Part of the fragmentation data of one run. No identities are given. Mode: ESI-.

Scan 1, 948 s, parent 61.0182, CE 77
61.0182	100

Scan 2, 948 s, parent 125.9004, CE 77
40.7798	2
41.6675	2
42.2003	2
73.7767	2
125.9001	100

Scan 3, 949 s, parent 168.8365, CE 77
63.3722	26
66.2442	23
73.1998	29
79.2143	24
81.3765	25
89.4098	26
108.2993	25
109.8165	28
119.4759	25
150.9689	25
168.8369	100

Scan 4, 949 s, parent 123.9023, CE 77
41.9987	2
80.0889	1
94.0303	2
123.9023	100

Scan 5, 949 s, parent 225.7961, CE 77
123.9026	22
125.9001	100
127.1683	7
127.8980	22
149.0568	7
225.7961	20

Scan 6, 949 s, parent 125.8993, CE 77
49.6918	2
92.5700	2
113.6277	2
116.1940	2
125.9001	100

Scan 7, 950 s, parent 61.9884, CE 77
45.9935	7
61.9885	100

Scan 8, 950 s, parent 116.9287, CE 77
53.3591	1
72.7313	1
73.0295	6
99.9260	34
103.1647	1
116.9287	100

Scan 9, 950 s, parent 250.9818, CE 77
58.9453	91
167.9988	85
179.1979	99
231.0108	100

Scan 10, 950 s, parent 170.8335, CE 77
49.0532	26
58.8164	23
60.8584	29
67.3408	26
80.2769	24
118.1913	27
150.3275	24
170.8337	100

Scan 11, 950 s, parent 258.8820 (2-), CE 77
71.8053	16
78.9591	100
85.3855	14
114.1955	16
340.8274	32

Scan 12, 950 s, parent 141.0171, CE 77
59.0140	100

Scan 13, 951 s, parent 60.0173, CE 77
60.0173	100

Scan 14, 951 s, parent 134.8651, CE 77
99.9260	8
134.8657	100

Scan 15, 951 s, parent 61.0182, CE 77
60.9930	1
61.0182	100

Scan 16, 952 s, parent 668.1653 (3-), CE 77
259.4609	77
386.7942	72
422.0406	100
634.8206	100
1169.6709	88

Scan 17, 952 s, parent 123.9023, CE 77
52.5826	1
65.9131	1
82.1897	1
94.1440	1
98.3381	1
105.3731	1
123.9023	100

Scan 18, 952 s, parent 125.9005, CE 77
41.8562	2
45.2169	2
91.3768	2
125.9000	100

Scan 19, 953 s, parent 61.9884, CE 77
45.9935	7
61.9885	100

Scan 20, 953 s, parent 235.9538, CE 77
50.0219	89
53.6680	96
60.6628	85
61.9885	100
64.0520	92
81.4783	98

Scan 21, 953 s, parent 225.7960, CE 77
62.9521	6
123.9024	23
125.9000	100
127.8973	21
225.7963	19

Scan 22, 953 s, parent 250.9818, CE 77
75.2585	48
193.0064	47
193.4287	49
196.9948	100

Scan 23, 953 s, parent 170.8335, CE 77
43.0394	42
49.9694	38
127.0765	46
170.8343	100

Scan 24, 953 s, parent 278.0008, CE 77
50.6447	41
54.1614	41
61.9884	100
76.5628	42
156.2558	46
225.6740	49
241.4126	46

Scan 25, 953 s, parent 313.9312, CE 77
61.9884	100
100.0237	9
173.0007	8
202.9203	10
235.8428	9

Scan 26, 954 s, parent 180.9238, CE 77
42.6754	13
53.3376	12
56.6513	12
76.4754	11
83.0252	100
86.1938	13
180.9237	21

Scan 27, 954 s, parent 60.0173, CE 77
60.0173	100

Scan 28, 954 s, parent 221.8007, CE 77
54.7761	3
65.4826	3
117.2128	3
123.9023	100
221.8009	14

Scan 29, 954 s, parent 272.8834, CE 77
99.9259	37
116.9288	100
169.8644	3
254.8727	7
272.8833	8

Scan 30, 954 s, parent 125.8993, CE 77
44.4780	2
78.1853	2
96.3688	2
105.3945	2
109.1881	2
110.9948	2
125.9000	100

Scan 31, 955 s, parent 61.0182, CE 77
60.9931	1
61.0182	100

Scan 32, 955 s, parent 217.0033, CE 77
59.0140	100
116.9349	18
174.9929	26

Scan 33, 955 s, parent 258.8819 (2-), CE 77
64.1488	15
64.7442	14
70.3806	14
78.9592	100
104.4148	15
107.5135	14
131.7626	17
142.8631	15
171.8555	18
199.5283	15
224.8452	15
340.8277	33

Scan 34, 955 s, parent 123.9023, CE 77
41.4486	1
86.8113	1
94.0303	3
123.9023	100

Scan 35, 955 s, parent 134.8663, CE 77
61.8909	2
99.9261	8
134.8657	100

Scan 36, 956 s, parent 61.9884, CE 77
45.9935	7
61.9885	100

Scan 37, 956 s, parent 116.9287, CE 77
73.0294	5
99.9260	36
110.0452	1
116.9287	100

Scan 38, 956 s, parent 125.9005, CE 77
44.7988	2
50.8494	2
59.9031	2
63.3908	2
66.7191	2
77.5429	2
114.7668	2
116.4198	2
125.9000	100

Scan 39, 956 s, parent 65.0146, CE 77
65.0147	100

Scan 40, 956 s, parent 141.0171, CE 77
59.0139	100

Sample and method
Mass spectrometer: Thermo Orbitrap Exploris 240
Preparation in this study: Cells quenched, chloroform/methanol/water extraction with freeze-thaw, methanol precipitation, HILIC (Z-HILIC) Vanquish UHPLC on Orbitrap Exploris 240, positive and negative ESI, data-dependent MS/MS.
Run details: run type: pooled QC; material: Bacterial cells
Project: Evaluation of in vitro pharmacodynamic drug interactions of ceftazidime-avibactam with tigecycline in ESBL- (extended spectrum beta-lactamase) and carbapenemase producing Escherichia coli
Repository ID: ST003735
